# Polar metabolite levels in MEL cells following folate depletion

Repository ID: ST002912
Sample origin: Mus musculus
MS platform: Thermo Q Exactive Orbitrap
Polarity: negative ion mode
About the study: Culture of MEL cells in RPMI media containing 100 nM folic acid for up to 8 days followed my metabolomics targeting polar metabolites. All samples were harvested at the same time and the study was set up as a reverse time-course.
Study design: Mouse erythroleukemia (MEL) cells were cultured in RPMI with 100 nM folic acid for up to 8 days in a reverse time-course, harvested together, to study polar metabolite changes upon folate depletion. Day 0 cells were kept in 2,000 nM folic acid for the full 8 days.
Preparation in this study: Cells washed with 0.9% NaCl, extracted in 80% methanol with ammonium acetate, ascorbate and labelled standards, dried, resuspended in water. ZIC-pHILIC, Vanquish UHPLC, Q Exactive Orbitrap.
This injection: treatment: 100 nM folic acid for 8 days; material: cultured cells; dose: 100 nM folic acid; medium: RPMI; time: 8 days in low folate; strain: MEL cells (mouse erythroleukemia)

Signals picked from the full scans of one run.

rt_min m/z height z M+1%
3.31 130.015 1.9e5 - -
3.31 194.940 8.8e4 - -
3.31 170.997 8.4e4 - -
3.31 220.147 3.0e4 - -
3.31 142.999 2.9e4 - -
3.34 229.039 4.3e4 - -
3.34 349.243 4.3e4 - -
3.34 311.296 4.2e4 - -
3.34 157.040 3.2e4 - -
3.36 227.104 1.1e5 - -
3.36 238.073 6.2e4 - -
3.36 127.052 3.9e4 - -
3.36 141.067 3.4e4 - -
3.36 91.040 3.1e4 - -
3.36 237.150 2.7e4 - -
3.39 337.332 1.3e5 - -
3.41 257.031 1.5e5 - -
3.41 253.109 3.5e4 - -
3.41 152.987 3.1e4 - -
3.44 130.932 1.8e5 - -
3.44 251.129 2.7e4 - -
3.46 128.036 3.5e5 - -
3.46 154.948 1.9e5 - -
3.46 107.037 1.2e5 - -
3.46 220.029 6.2e4 - -
3.46 125.900 4.3e4 - -
3.46 169.000 4.0e4 - -
3.46 201.125 3.5e4 - -
3.46 162.013 3.5e4 - -
3.46 135.057 3.4e4 - -
3.46 171.030 3.3e4 - -
3.46 341.197 3.0e4 - -
3.49 114.936 2.1e5 - -
3.49 299.009 5.0e4 - -
3.49 248.081 4.8e4 - -
3.49 133.042 4.2e4 - -
3.49 122.036 4.1e4 - -
3.49 207.140 3.2e4 - -
3.49 804.582 3.0e4 - -
3.49 118.023 2.9e4 - -
